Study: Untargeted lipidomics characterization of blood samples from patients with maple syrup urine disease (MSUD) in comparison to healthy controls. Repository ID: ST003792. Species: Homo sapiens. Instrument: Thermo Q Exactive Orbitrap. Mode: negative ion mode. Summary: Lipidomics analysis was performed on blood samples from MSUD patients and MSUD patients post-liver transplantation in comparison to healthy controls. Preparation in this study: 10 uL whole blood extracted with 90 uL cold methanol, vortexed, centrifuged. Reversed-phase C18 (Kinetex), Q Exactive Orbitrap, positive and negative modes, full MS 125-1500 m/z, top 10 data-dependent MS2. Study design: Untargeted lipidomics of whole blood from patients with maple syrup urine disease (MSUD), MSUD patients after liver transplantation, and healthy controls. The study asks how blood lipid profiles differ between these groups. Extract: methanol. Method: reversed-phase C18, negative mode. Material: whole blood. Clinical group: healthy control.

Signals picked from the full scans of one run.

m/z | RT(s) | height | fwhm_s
305.023 | 198 | 1.2e5 | 21
583.514 | 199 | 1.8e5 | 3
231.087 | 199 | 7.8e4 | 17
756.553 | 201 | 2.1e5 | 5
833.552 | 201 | 1.6e5 | 5
928.629 | 201 | 1.5e5 | 6
331.264 | 201 | 1.1e5 | 9
304.236 | 201 | 9.4e4 | 13
728.595 | 203 | 1.2e5 | 6
699.478 | 203 | 1.2e5 | 19
1413.882 | 204 | 2.3e5 | 5
675.187 | 204 | 9.0e4 | 51
1052.784 | 205 | 1.3e5 | 5
1135.790 | 206 | 2.2e5 | 5
732.580 | 206 | 2.0e5 | 5
927.679 | 206 | 1.9e5 | 5
854.672 | 206 | 1.2e5 | 8
413.290 | 206 | 8.3e4 | 11
792.591 | 208 | 2.2e5 | 5
757.625 | 209 | 1.4e5 | 8
375.294 | 209 | 8.0e4 | 27
1097.955 | 210 | 1.4e5 | 11
962.721 | 211 | 2.1e5 | 4
662.610 | 211 | 1.9e5 | 5
971.681 | 211 | 1.8e5 | 4
654.582 | 211 | 1.6e5 | 8
1015.717 | 211 | 1.4e5 | 7
825.686 | 211 | 1.4e5 | 5
1069.926 | 211 | 1.1e5 | 8
729.599 | 211 | 9.2e4 | 7
918.736 | 211 | 8.9e4 | 5
720.615 | 211 | 7.2e4 | 5
605.446 | 213 | 2.2e5 | 17
1125.861 | 213 | 1.5e5 | 8
1139.877 | 213 | 1.2e5 | 8
306.201 | 213 | 1.1e5 | 65
986.821 | 214 | 2.4e5 | 4
750.661 | 214 | 2.3e5 | 6
762.660 | 214 | 1.5e5 | 5
890.737 | 214 | 1.5e5 | 4
638.611 | 214 | 1.5e5 | 4
792.670 | 214 | 1.4e5 | 8
764.677 | 214 | 1.3e5 | 6
714.578 | 214 | 9.4e4 | 7
969.725 | 214 | 9.2e4 | 4
776.640 | 214 | 8.0e4 | 6
149.008 | 214 | 6.2e4 | 16
737.470 | 215 | 9.1e4 | 13
425.186 | 215 | 7.8e4 | 65
827.701 | 216 | 2.3e5 | 4
700.601 | 216 | 2.0e5 | 4
752.678 | 216 | 1.8e5 | 7
947.754 | 216 | 1.6e5 | 3
927.755 | 216 | 1.5e5 | 3
820.603 | 216 | 9.2e4 | 15
1154.896 | 216 | 8.4e4 | 10
838.561 | 216 | 5.2e4 | 26
778.693 | 217 | 1.6e5 | 3
946.788 | 217 | 1.1e5 | 5
767.696 | 217 | 5.6e4 | 5
932.902 | 218 | 2.1e5 | 5
740.674 | 218 | 2.0e5 | 4
988.837 | 218 | 1.9e5 | 3
669.620 | 218 | 1.3e5 | 6
814.670 | 218 | 1.3e5 | 2
762.623 | 218 | 1.3e5 | 5
870.678 | 218 | 1.1e5 | 8
788.548 | 218 | 7.4e4 | 18
838.673 | 218 | 7.3e4 | 3
766.691 | 218 | 7.0e4 | 8
723.520 | 218 | 5.0e4 | 18
353.343 | 218 | 4.2e4 | 47
134.893 | 219 | 2.1e5 | 13
754.692 | 219 | 1.9e5 | 3
726.644 | 219 | 1.9e5 | 3
822.632 | 219 | 7.6e4 | 8
943.755 | 219 | 7.2e4 | 5
843.594 | 219 | 6.0e4 | 24
931.761 | 220 | 1.7e5 | 3
706.672 | 220 | 1.4e5 | 3
929.774 | 220 | 1.2e5 | 3
875.672 | 220 | 6.1e4 | 11
935.703 | 220 | 3.8e4 | 3
702.543 | 220 | 3.8e4 | 9
673.564 | 220 | 3.6e4 | 7
762.698 | 221 | 7.4e4 | 3
957.776 | 221 | 7.2e4 | 2
984.763 | 221 | 5.3e4 | 2
671.632 | 221 | 7.9e4 | 2
672.627 | 221 | 6.4e4 | 2
874.667 | 222 | 1.2e5 | 13
507.515 | 222 | 7.3e4 | 2
551.033 | 222 | 3.3e4 | 6
708.688 | 222 | 2.4e5 | 3
847.645 | 222 | 1.3e5 | 16
750.699 | 222 | 9.2e4 | 2
716.650 | 222 | 7.6e4 | 3
704.570 | 222 | 7.2e4 | 8
933.777 | 222 | 7.1e4 | 3
715.660 | 222 | 5.4e4 | 2
749.625 | 222 | 4.5e4 | 2
782.725 | 222 | 4.3e4 | 2
520.352 | 222 | 3.7e4 | 11
1027.844 | 222 | 3.5e4 | 2
136.890 | 223 | 7.1e4 | 12
858.756 | 223 | 5.0e4 | 3
424.178 | 223 | 4.6e4 | 9
281.125 | 223 | 2.6e4 | 5
687.579 | 223 | 5.0e4 | 6
397.160 | 223 | 3.5e4 | 6
255.124 | 223 | 2.6e4 | 2
325.203 | 223 | 2.5e4 | 5
677.552 | 224 | 1.5e5 | 7
960.759 | 224 | 6.5e4 | 6
752.714 | 224 | 5.1e4 | 3
986.780 | 224 | 3.8e4 | 2
680.552 | 224 | 3.5e4 | 5
641.573 | 224 | 2.4e5 | 12
764.715 | 224 | 1.0e5 | 3
407.188 | 224 | 8.7e4 | 15
381.374 | 224 | 7.1e4 | 45
421.203 | 224 | 5.5e4 | 14
613.561 | 224 | 4.2e4 | 10
821.634 | 224 | 4.2e4 | 9
295.207 | 224 | 3.6e4 | 9
729.626 | 224 | 3.1e4 | 5
843.551 | 224 | 2.3e4 | 4
860.771 | 225 | 7.9e4 | 3
834.757 | 225 | 5.4e4 | 2
833.645 | 225 | 4.9e4 | 2
371.124 | 225 | 2.8e4 | 3
761.558 | 225 | 1.3e5 | 6
766.730 | 225 | 6.4e4 | 2
859.657 | 225 | 6.0e4 | 2
909.675 | 225 | 5.8e4 | 3
810.756 | 225 | 4.0e4 | 2
836.771 | 225 | 3.4e4 | 2
935.691 | 226 | 7.3e4 | 2
383.144 | 226 | 6.6e4 | 9
886.787 | 226 | 3.8e4 | 2
822.572 | 226 | 3.7e4 | 11
136.076 | 226 | 2.6e4 | 6
885.675 | 226 | 1.3e5 | 3
339.327 | 226 | 7.4e4 | 72
369.128 | 226 | 7.3e4 | 11
410.162 | 226 | 6.7e4 | 10
650.140 | 226 | 6.3e4 | 11
411.348 | 226 | 6.2e4 | 66
192.958 | 226 | 3.5e4 | 10
361.278 | 226 | 2.8e4 | 5
136.057 | 226 | 2.4e4 | 4
299.159 | 226 | 2.4e4 | 4
862.787 | 227 | 1.3e5 | 4
835.658 | 227 | 1.3e5 | 2
961.705 | 227 | 7.6e4 | 2
909.720 | 227 | 4.8e4 | 2
906.661 | 227 | 3.3e4 | 7
549.421 | 227 | 2.9e4 | 2
935.736 | 227 | 1.2e5 | 3
885.719 | 227 | 7.8e4 | 3
395.390 | 227 | 6.5e4 | 63
821.569 | 227 | 5.8e4 | 15
844.562 | 227 | 3.8e4 | 3
847.582 | 227 | 3.8e4 | 9
888.802 | 227 | 3.8e4 | 2
667.516 | 227 | 3.2e4 | 6
159.978 | 227 | 2.9e4 | 7
773.634 | 228 | 9.8e4 | 17
396.146 | 228 | 7.2e4 | 12
209.949 | 228 | 5.6e4 | 6
341.270 | 228 | 5.6e4 | 62
403.325 | 228 | 3.7e4 | 6
961.751 | 228 | 1.9e5 | 3
786.673 | 228 | 1.8e5 | 17
964.724 | 228 | 1.6e5 | 3
963.719 | 228 | 1.3e5 | 3
311.296 | 228 | 1.2e5 | 66
299.149 | 228 | 1.0e5 | 64
425.364 | 228 | 1.0e5 | 62
139.006 | 228 | 8.3e4 | 53
820.560 | 228 | 6.8e4 | 33
383.317 | 228 | 6.7e4 | 66
290.969 | 228 | 5.5e4 | 15
397.227 | 228 | 5.5e4 | 40
212.979 | 228 | 4.6e4 | 69
351.221 | 228 | 4.4e4 | 22
695.547 | 228 | 4.2e4 | 35
313.192 | 228 | 3.9e4 | 7
129.018 | 228 | 3.9e4 | 38
423.421 | 228 | 3.7e4 | 7
467.411 | 228 | 3.3e4 | 14
325.204 | 228 | 3.3e4 | 6
398.336 | 228 | 2.9e4 | 6
987.766 | 229 | 1.4e5 | 3
737.538 | 229 | 6.2e4 | 14
1153.899 | 229 | 5.2e4 | 9
439.379 | 229 | 5.2e4 | 62
966.848 | 229 | 5.0e4 | 3
359.172 | 229 | 3.7e4 | 25
681.531 | 229 | 3.1e4 | 12
